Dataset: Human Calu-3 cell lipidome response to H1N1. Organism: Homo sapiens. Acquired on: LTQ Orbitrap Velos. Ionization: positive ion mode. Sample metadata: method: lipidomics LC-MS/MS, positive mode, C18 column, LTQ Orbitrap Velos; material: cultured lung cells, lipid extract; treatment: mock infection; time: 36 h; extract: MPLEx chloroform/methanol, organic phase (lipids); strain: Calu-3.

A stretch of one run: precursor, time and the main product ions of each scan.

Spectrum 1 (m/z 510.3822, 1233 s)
No.|mass|Int.
1|104.120|232
2|105.082|194
3|184.014|242
4|338.378|230
5|433.388|43
6|449.222|67
7|450.324|38
8|465.561|51
9|492.327|999
10|493.306|83

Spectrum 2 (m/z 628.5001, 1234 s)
No.|mass|Int.
1|342.240|233
2|442.346|110
3|525.243|203
4|540.329|115
5|568.434|144
6|569.365|334
7|584.247|170
8|586.327|194
9|610.287|369
10|611.597|999

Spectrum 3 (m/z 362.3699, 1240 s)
No.|mass|Int.
1|119.086|173
2|120.089|187
3|121.092|45
4|240.268|15
5|241.272|57
6|242.275|41
7|243.287|11
8|244.291|9
9|362.369|999

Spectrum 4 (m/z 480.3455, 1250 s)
No.|mass|Int.
1|104.078|194
2|124.927|25
3|180.939|134
4|184.028|44
5|240.014|214
6|339.268|369
7|419.271|49
8|437.283|35
9|462.313|999
10|463.386|31

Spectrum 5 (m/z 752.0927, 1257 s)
No.|mass|Int.
1|615.004|93
2|653.512|999
3|664.372|81
4|691.413|95
5|692.430|189
6|695.376|90
7|707.557|101
8|733.464|191
9|734.474|353
10|735.126|538

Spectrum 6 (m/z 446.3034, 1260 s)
No.|mass|Int.
1|292.287|999
2|293.331|56
3|391.142|24
4|428.355|16
5|429.415|13
6|430.236|17

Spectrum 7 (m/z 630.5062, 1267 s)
No.|mass|Int.
1|339.929|242
2|412.184|863
3|502.182|291
4|537.266|312
5|546.592|512
6|569.226|466
7|571.245|888
8|588.199|265
9|612.543|555
10|613.494|999

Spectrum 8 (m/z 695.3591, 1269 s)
No.|mass|Int.
1|415.451|309
2|463.926|308
3|503.444|331
4|553.759|321
5|610.371|645
6|635.491|294
7|677.521|419
8|678.604|580
9|686.236|508
10|686.885|999

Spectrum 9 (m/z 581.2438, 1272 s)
No.|mass|Int.
1|147.117|18
2|239.047|22
3|295.110|16
4|337.024|106
5|393.087|209
6|394.091|23
7|469.119|90
8|525.181|615
9|526.185|124
10|581.244|999

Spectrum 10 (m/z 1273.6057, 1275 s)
No.|mass|Int.
1|336.895|23
2|469.225|31
3|525.182|150
4|581.207|492
5|582.192|17
6|637.281|999
7|1092.089|11

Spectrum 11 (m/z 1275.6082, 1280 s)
No.|mass|Int.
1|525.213|138
2|526.237|169
3|527.452|22
4|581.323|305
5|582.342|351
6|583.288|221
7|637.285|999
8|638.352|942
9|639.346|592
10|1185.446|31

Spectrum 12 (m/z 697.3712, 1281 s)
No.|mass|Int.
1|333.278|245
2|599.479|231
3|608.654|175
4|637.340|999
5|640.848|235
6|641.467|198
7|652.100|230
8|659.586|448
9|679.502|445
10|683.259|180

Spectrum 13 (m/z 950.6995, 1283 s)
No.|mass|Int.
1|625.617|210
2|631.918|433
3|659.411|595
4|791.590|170
5|875.398|315
6|907.647|260
7|919.843|164
8|933.876|999
9|935.020|241
10|942.566|363

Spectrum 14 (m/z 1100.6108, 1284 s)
No.|mass|Int.
1|407.257|402
2|776.132|351
3|843.372|836
4|881.557|693
5|1037.487|548
6|1058.568|999
7|1074.672|371
8|1082.575|712
9|1083.300|754
10|1085.407|196

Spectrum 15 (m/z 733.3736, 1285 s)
No.|mass|Int.
1|185.121|380
2|403.303|331
3|488.359|425
4|536.521|323
5|545.300|348
6|677.794|357
7|698.234|464
8|705.717|528
9|715.573|358
10|716.433|999

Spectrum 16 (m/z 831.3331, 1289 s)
No.|mass|Int.
1|505.989|258
2|519.191|446
3|659.589|999
4|699.453|772
5|709.413|326
6|756.378|710
7|788.629|327
8|789.327|355
9|801.154|643
10|805.808|346

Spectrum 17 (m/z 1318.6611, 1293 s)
No.|mass|Int.
1|682.238|463
2|741.054|786
3|753.554|325
4|971.648|531
5|1113.360|500
6|1126.412|224
7|1219.576|259
8|1265.078|861
9|1273.674|999
10|1279.053|395

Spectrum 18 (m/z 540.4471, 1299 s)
No.|mass|Int.
1|327.174|34
2|485.043|96
3|497.274|55
4|520.087|20
5|522.337|38
6|523.501|999
7|524.276|123
8|527.011|50
9|534.268|29

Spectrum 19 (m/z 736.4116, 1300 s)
No.|mass|Int.
1|100.112|999
2|184.073|122
3|185.077|19
4|469.092|11
5|525.163|10

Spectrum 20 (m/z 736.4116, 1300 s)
No.|mass|Int.
1|184.085|121
2|327.146|116
3|382.171|128
4|593.866|171
5|656.391|110
6|659.309|117
7|677.435|264
8|681.241|155
9|700.317|136
10|719.301|999

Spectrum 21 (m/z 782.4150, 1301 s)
No.|mass|Int.
1|146.982|132
2|184.073|999
3|434.979|39
4|469.981|40
5|525.149|83
6|599.499|89
7|648.537|38
8|688.066|40
9|722.285|52
10|740.279|126

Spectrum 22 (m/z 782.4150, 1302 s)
No.|mass|Int.
1|442.000|129
2|480.181|130
3|527.202|151
4|529.032|145
5|533.050|116
6|638.220|147
7|722.337|906
8|723.573|999
9|724.374|116
10|756.669|174

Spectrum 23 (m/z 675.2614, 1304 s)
No.|mass|Int.
1|225.076|35
2|341.251|42
3|467.161|41
4|511.604|118
5|524.169|122
6|563.284|270
7|585.093|58
8|614.192|41
9|619.386|999
10|657.059|82

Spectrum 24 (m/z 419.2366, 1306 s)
No.|mass|Int.
1|117.062|127
2|193.054|171
3|219.058|40
4|221.143|432
5|297.115|999
6|323.139|48
7|349.418|29
8|375.069|82
9|400.430|56
10|401.243|74

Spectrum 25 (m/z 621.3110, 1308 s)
No.|mass|Int.
1|165.095|13
2|297.074|39
3|353.162|664
4|354.196|26
5|509.285|59
6|565.270|999
7|566.323|50
8|621.313|461

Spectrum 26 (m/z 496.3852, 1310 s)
No.|mass|Int.
1|104.128|152
2|184.055|259
3|258.119|16
4|313.357|14
5|380.314|13
6|435.293|113
7|436.393|13
8|440.350|14
9|478.359|999
10|479.493|423

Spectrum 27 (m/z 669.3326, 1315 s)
No.|mass|Int.
1|181.026|176
2|245.094|74
3|283.109|124
4|313.120|303
5|369.182|999
6|383.198|30
7|501.143|41
8|557.206|537
9|613.268|907
10|669.331|391

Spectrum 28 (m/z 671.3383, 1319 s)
No.|mass|Int.
1|181.026|163
2|314.123|165
3|369.182|361
4|370.186|548
5|371.189|447
6|558.210|214
7|559.212|477
8|614.271|220
9|615.274|999
10|671.338|526

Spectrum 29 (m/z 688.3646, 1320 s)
No.|mass|Int.
1|331.164|59
2|405.494|79
3|431.195|97
4|503.415|57
5|603.339|71
6|627.300|478
7|628.370|81
8|656.368|62
9|670.595|528
10|671.535|999

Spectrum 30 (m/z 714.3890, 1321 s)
No.|mass|Int.
1|251.261|125
2|266.886|104
3|508.153|236
4|524.388|999
5|655.363|179
6|658.365|403
7|669.486|608
8|670.705|137
9|683.826|156
10|705.265|142

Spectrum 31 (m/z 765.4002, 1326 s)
No.|mass|Int.
1|481.287|66
2|667.474|999
3|669.350|411
4|705.372|47
5|707.409|36
6|721.420|52
7|730.299|46
8|746.514|39
9|747.505|171
10|748.345|46

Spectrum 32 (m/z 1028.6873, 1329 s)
No.|mass|Int.
1|526.393|673
2|856.638|630
3|966.543|855
4|967.588|884
5|968.595|999
6|969.584|601
7|1006.883|633
8|1010.685|829
9|1011.557|597
10|1028.680|974

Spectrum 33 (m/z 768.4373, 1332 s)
No.|mass|Int.
1|100.088|35
2|100.112|999
3|181.026|19
4|184.073|167
5|283.109|31
6|313.120|64
7|369.182|345
8|557.206|194
9|613.268|764
10|669.331|960

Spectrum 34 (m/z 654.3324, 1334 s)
No.|mass|Int.
1|384.045|290
2|398.144|321
3|415.070|723
4|542.209|114
5|551.222|402
6|599.355|848
7|634.880|255
8|636.394|999

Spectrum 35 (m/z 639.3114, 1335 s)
No.|mass|Int.
1|337.023|33
2|338.027|40
3|393.086|47
4|394.089|90
5|395.092|77
6|526.183|154
7|527.186|353
8|582.246|216
9|583.249|999
10|639.311|145

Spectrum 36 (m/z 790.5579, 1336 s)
No.|mass|Int.
1|104.107|40
2|122.081|39
3|184.073|580
4|190.044|37
5|257.098|34
6|330.964|43
7|440.471|39
8|667.136|36
9|731.253|999
10|732.255|319

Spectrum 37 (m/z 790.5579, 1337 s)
No.|mass|Int.
1|184.119|82
2|669.392|158
3|687.256|73
4|688.035|98
5|699.329|312
6|700.364|73
7|730.320|999
8|731.385|570
9|747.085|118
10|762.494|72

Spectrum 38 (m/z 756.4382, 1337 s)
No.|mass|Int.
1|146.982|74
2|181.026|63
3|184.073|999
4|283.109|60
5|313.119|103
6|369.182|652
7|557.206|358
8|565.267|53
9|613.268|960
10|669.330|902

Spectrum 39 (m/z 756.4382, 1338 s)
No.|mass|Int.
1|449.276|209
2|565.217|222
3|695.842|379
4|696.586|557
5|697.566|313
6|703.962|223
7|712.128|419
8|737.843|999
9|742.040|259
10|747.508|245

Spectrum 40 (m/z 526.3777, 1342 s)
No.|mass|Int.
1|184.017|120
2|184.969|44
3|186.045|47
4|465.280|129
5|469.198|168
6|470.103|596
7|471.229|45
8|506.323|39
9|508.426|999
10|509.604|35

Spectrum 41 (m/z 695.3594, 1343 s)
No.|mass|Int.
1|184.073|945
2|185.077|125
3|195.955|97
4|199.774|101
5|397.953|97
6|399.972|115
7|420.368|106
8|531.551|91
9|635.290|999
10|672.053|110

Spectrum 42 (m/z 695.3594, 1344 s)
No.|mass|Int.
1|295.170|350
2|404.273|387
3|551.250|323
4|552.836|999
5|571.629|398
6|608.955|448
7|639.304|350
8|653.461|387
9|676.481|500
10|677.411|635

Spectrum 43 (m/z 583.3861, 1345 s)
No.|mass|Int.
1|163.112|36
2|219.174|999
3|337.024|17
4|338.027|23
5|339.029|21
6|394.089|39
7|395.091|41
8|471.123|26
9|526.184|35
10|527.186|147

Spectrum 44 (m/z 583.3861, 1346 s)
No.|mass|Int.
1|219.120|999
2|454.292|27
3|520.360|42
4|523.341|40
5|525.368|39
6|526.211|172
7|527.232|769
8|528.179|63
9|565.468|118
10|566.434|35

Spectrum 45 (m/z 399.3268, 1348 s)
No.|mass|Int.
1|97.065|805
2|109.065|935
3|109.101|142
4|123.081|104
5|127.112|131
6|135.117|85
7|199.073|182
8|271.206|121
9|381.316|346
10|399.329|999

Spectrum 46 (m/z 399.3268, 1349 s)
No.|mass|Int.
1|199.115|77
2|227.218|47
3|255.164|68
4|257.224|65
5|269.226|158
6|271.286|128
7|297.331|57
8|299.134|449
9|363.378|90
10|381.314|999

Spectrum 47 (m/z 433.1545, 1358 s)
No.|mass|Int.
1|98.984|999
2|208.953|256
3|210.950|339
4|212.946|36
5|244.997|50
6|320.919|57
7|321.029|53
8|322.916|43
9|377.092|165
10|433.153|243

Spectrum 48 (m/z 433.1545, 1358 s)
No.|mass|Int.
1|208.966|48
2|210.890|46
3|319.001|97
4|320.896|917
5|322.140|84
6|322.872|639
7|323.876|38
8|377.065|999
9|415.189|77
10|416.371|30

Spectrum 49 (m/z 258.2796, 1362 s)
No.|mass|Int.
1|104.122|162
2|111.107|28
3|172.192|26
4|189.195|17
5|230.095|69
6|240.220|999
7|241.194|334

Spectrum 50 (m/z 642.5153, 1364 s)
No.|mass|Int.
1|382.111|600
2|496.465|391
3|549.231|390
4|583.429|454
5|585.313|835
6|586.325|831
7|587.161|310
8|601.068|377
9|624.681|999
10|625.342|859

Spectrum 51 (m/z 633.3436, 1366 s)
No.|mass|Int.
1|265.305|999
2|289.230|247
3|293.253|436
4|442.245|386
5|478.254|401
6|487.193|285
7|559.607|693
8|566.432|386
9|572.415|263
10|615.609|800

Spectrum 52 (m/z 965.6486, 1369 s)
No.|mass|Int.
1|104.966|56
2|184.073|157
3|216.064|57
4|341.305|951
5|342.308|999
6|343.311|399
7|346.200|49
8|421.273|73
9|465.233|51
10|610.476|50

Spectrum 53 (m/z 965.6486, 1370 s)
No.|mass|Int.
1|341.348|105
2|342.357|151
3|464.276|265
4|465.331|234
5|466.346|168
6|482.357|705
7|483.337|999
8|484.316|755
9|947.667|116
10|965.652|143

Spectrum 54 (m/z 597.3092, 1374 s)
No.|mass|Int.
1|330.916|557
2|378.199|388
3|436.198|551
4|461.171|760
5|473.415|877
6|483.174|416
7|493.752|484
8|523.410|365
9|539.314|411
10|579.120|999

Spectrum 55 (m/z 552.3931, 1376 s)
No.|mass|Int.
1|183.998|186
2|185.010|68
3|186.102|29
4|532.413|43
5|533.451|87
6|534.417|999
7|535.363|17

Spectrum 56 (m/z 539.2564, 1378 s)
No.|mass|Int.
1|131.012|24
2|141.029|24
3|158.978|374
4|174.980|95
5|231.071|361
6|253.065|182
7|287.201|26
8|483.165|999
9|520.484|23
10|521.402|41

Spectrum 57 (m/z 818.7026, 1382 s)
No.|mass|Int.
1|184.127|90
2|633.633|394
3|720.550|93
4|731.330|99
5|757.693|159
6|758.799|83
7|759.604|198
8|782.682|188
9|800.548|576
10|801.663|999

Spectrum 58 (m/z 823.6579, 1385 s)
No.|mass|Int.
1|106.888|67
2|184.073|430
3|185.077|66
4|236.982|52
5|446.155|68
6|674.119|58
7|725.534|151
8|751.353|54
9|784.904|53
10|823.658|999

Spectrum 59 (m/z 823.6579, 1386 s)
No.|mass|Int.
1|483.288|289
2|503.144|192
3|567.297|163
4|725.629|999
5|749.553|286
6|764.622|749
7|779.514|168
8|786.767|173
9|805.176|367
10|805.801|821

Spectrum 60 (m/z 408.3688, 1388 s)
No.|mass|Int.
1|126.058|218
2|189.115|157
3|207.205|118
4|224.146|187
5|310.234|223
6|311.174|126
7|326.296|126
8|376.364|121
9|379.961|121
10|390.169|999

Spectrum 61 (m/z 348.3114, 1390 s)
No.|mass|Int.
1|97.029|25
2|113.060|26
3|128.127|20
4|136.062|999
5|137.064|30
6|167.073|18
7|305.026|28
8|319.868|22
9|333.112|19
10|345.851|18

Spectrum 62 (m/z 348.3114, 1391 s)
No.|mass|Int.
1|136.100|999
2|173.013|103
3|175.021|144
4|197.101|155
5|247.107|154
6|283.267|120
7|287.993|135
8|288.872|197
9|293.075|168
10|301.195|101

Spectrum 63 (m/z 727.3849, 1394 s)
No.|mass|Int.
1|443.290|119
2|624.624|145
3|629.529|125
4|666.485|262
5|667.465|999
6|668.213|125
7|669.352|898
8|671.272|136
9|684.412|127
10|709.013|698

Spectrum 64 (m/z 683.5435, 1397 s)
No.|mass|Int.
1|369.182|81
2|537.549|68
3|571.422|93
4|593.115|56
5|609.545|59
6|627.389|999
7|628.380|147
8|652.847|53
9|665.465|176
10|673.962|59

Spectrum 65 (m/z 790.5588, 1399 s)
No.|mass|Int.
1|184.066|88
2|526.310|56
3|552.292|63
4|591.466|125
5|605.640|999
6|729.317|94
7|731.530|187
8|732.450|58
9|772.559|264
10|773.675|247

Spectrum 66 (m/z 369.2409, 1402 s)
No.|mass|Int.
1|95.086|43
2|106.086|31
3|147.116|30
4|149.044|57
5|181.026|68
6|281.052|52
7|295.193|38
8|299.069|31
9|313.203|43
10|327.078|999

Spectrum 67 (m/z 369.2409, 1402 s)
No.|mass|Int.
1|147.066|130
2|281.006|657
3|295.232|97
4|309.184|137
5|310.201|104
6|311.067|74
7|327.046|999
8|333.227|79
9|351.309|327
10|352.264|92

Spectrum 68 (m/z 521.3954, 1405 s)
No.|mass|Int.
1|283.272|216
2|327.188|210
3|447.279|134
4|459.990|221
5|461.305|414
6|462.258|155
7|478.380|472
8|479.335|127
9|503.323|999
10|504.321|338

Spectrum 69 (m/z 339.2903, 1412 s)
No.|mass|Int.
1|121.137|56
2|177.188|30
3|247.299|67
4|265.285|266
5|279.295|999
6|280.268|104
7|283.205|20
8|297.233|34
9|321.289|54
10|322.265|25

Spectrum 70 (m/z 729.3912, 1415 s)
No.|mass|Int.
1|546.458|164
2|669.477|383
3|670.359|611
4|671.427|999
5|673.290|214
6|685.457|162
7|695.205|146
8|702.476|109
9|711.474|569
10|712.492|212

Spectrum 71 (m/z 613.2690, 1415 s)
No.|mass|Int.
1|181.026|95
2|189.031|48
3|227.047|54
4|245.094|86
5|283.110|137
6|313.120|999
7|369.183|342
8|501.144|82
9|557.206|794
10|613.269|355

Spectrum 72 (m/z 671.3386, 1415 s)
No.|mass|Int.
1|181.026|160
2|314.124|156
3|369.183|342
4|370.186|588
5|371.189|491
6|558.210|225
7|559.212|483
8|614.272|224
9|615.275|999
10|671.337|525

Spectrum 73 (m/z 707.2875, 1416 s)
No.|mass|Int.
1|183.982|817
2|567.086|353
3|624.181|337
4|648.716|372
5|663.383|351
6|664.531|999
7|666.063|732
8|675.214|383
9|688.430|415
10|689.577|516

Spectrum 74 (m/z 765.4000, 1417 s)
No.|mass|Int.
1|484.276|115
2|607.375|101
3|636.282|460
4|667.517|999
5|677.583|98
6|705.583|99
7|706.765|88
8|707.367|253
9|746.735|91
10|747.517|133

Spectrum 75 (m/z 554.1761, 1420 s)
No.|mass|Int.
1|291.198|112
2|296.242|342
3|297.167|462
4|492.296|510
5|493.195|215
6|535.375|999
7|536.355|488
8|537.480|332
9|544.399|132
10|545.536|198

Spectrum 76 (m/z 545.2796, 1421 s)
No.|mass|Int.
1|286.042|143
2|289.209|147
3|427.295|147
4|435.282|206
5|445.391|163
6|466.079|135
7|485.358|180
8|489.389|221
9|509.240|206
10|527.282|999

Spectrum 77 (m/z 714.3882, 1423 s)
No.|mass|Int.
1|602.383|889
2|640.493|625
3|655.433|405
4|657.222|475
5|658.405|999
6|669.457|455
7|678.213|599
8|695.559|980
9|696.559|531
10|700.139|475

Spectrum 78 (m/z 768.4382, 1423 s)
No.|mass|Int.
1|100.112|999
2|146.982|99
3|181.026|69
4|184.073|808
5|283.109|31
6|313.120|118
7|369.182|196
8|557.203|124
9|613.268|113
10|669.337|29

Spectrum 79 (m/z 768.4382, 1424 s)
No.|mass|Int.
1|184.107|91
2|550.373|29
3|613.361|166
4|669.320|999
5|670.486|89
6|708.317|63
7|709.598|627
8|738.629|28
9|750.678|72
10|751.713|28

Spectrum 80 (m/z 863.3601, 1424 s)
No.|mass|Int.
1|106.889|25
2|116.968|362
3|170.118|94
4|171.121|45
5|184.073|69
6|195.036|999
7|198.112|84
8|199.115|82
9|320.134|25
10|776.527|52

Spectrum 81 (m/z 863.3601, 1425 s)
No.|mass|Int.
1|194.981|588
2|606.961|340
3|775.584|333
4|776.460|853
5|778.245|274
6|803.386|233
7|819.133|212
8|830.942|278
9|845.605|999
10|846.605|247

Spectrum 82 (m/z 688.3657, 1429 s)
No.|mass|Int.
1|349.383|821
2|350.432|676
3|403.497|509
4|405.494|954
5|499.251|753
6|593.092|681
7|614.939|437
8|660.540|895
9|670.357|567
10|671.481|999

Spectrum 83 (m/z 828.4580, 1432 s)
No.|mass|Int.
1|184.013|337
2|223.918|250
3|610.499|176
4|643.576|186
5|741.467|411
6|768.679|217
7|772.456|237
8|795.464|286
9|810.454|999
10|811.631|319

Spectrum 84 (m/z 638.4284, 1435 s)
No.|mass|Int.
1|301.230|62
2|354.254|21
3|380.392|41
4|383.341|45
5|582.391|302
6|583.272|999
7|583.911|91
8|603.282|29
9|621.487|109
10|622.421|47

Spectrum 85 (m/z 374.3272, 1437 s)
No.|mass|Int.
1|204.999|472
2|207.162|320
3|216.124|533
4|221.172|536
5|279.248|790
6|284.140|878
7|292.955|368
8|301.223|301
9|319.340|535
10|357.785|999

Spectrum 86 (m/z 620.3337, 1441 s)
No.|mass|Int.
1|184.092|298
2|345.020|482
3|445.926|335
4|487.440|303
5|511.286|248
6|560.414|346
7|562.436|260
8|564.404|699
9|602.415|999
10|604.499|277

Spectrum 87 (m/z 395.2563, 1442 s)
No.|mass|Int.
1|213.088|293
2|283.229|224
3|321.166|408
4|333.106|234
5|336.203|262
6|349.408|201
7|365.417|394
8|376.314|201
9|377.277|999
10|386.862|244

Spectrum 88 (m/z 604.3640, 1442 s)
No.|mass|Int.
1|166.022|386
2|167.026|74
3|168.027|35
4|219.174|160
5|220.177|178
6|221.181|59
7|384.189|76
8|385.192|169
9|386.195|124
10|604.362|999

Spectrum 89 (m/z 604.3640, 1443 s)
No.|mass|Int.
1|165.939|505
2|167.058|184
3|220.243|63
4|221.282|69
5|241.267|59
6|384.200|439
7|385.191|999
8|386.261|739
9|447.334|113
10|586.478|73

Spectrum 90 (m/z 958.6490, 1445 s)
No.|mass|Int.
1|558.441|182
2|702.714|221
3|740.511|175
4|871.678|223
5|898.899|227
6|914.863|304
7|921.862|250
8|922.785|288
9|939.803|199
10|940.602|999

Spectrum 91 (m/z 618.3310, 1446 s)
No.|mass|Int.
1|304.244|280
2|330.295|180
3|400.139|447
4|536.536|199
5|557.519|193
6|558.474|898
7|559.521|999
8|562.490|350
9|577.514|196
10|600.437|971

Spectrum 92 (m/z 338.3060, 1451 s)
No.|mass|Int.
1|81.070|107
2|95.114|70
3|98.093|110
4|123.147|134
5|247.240|191
6|265.284|211
7|296.240|74
8|308.282|999
9|320.204|198
10|321.224|92

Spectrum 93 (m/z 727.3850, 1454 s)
No.|mass|Int.
1|628.524|339
2|653.307|226
3|664.314|252
4|667.003|390
5|667.620|999
6|668.615|321
7|683.436|164
8|691.595|158
9|708.676|311
10|709.541|413

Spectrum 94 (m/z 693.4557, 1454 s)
No.|mass|Int.
1|125.000|7
2|184.073|302
3|185.077|36
4|211.094|47
5|219.175|6
6|227.128|23
7|437.215|100
8|483.367|21
9|505.350|178
10|693.455|999

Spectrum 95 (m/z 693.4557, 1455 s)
No.|mass|Int.
1|184.002|59
2|437.256|290
3|505.323|999

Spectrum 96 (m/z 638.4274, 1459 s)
No.|mass|Int.
1|184.073|75
2|337.023|41
3|338.026|33
4|393.086|82
5|394.090|90
6|470.122|33
7|525.179|97
8|526.182|337
9|581.241|133
10|582.245|999

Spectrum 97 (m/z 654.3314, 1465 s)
No.|mass|Int.
1|397.136|344
2|398.354|378
3|564.961|337
4|594.507|233
5|597.461|413
6|598.423|999
7|610.242|326
8|611.883|310
9|636.305|717
10|637.925|220

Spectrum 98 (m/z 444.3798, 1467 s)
No.|mass|Int.
1|167.216|189
2|301.233|203
3|312.076|207
4|325.285|349
5|334.887|196
6|389.280|221
7|426.359|834
8|427.299|999
9|431.210|187
10|435.495|193

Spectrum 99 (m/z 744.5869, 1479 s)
No.|mass|Int.
1|184.061|162
2|313.359|33
3|357.332|36
4|503.298|36
5|603.514|22
6|683.505|24
7|685.435|24
8|701.586|53
9|726.544|103
10|727.548|999

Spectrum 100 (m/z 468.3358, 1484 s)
No.|mass|Int.
1|294.316|549
2|295.319|351
3|296.322|999
4|312.326|229
5|313.329|171
6|314.333|569
7|393.295|47
8|394.298|178
9|450.325|560
10|468.336|640
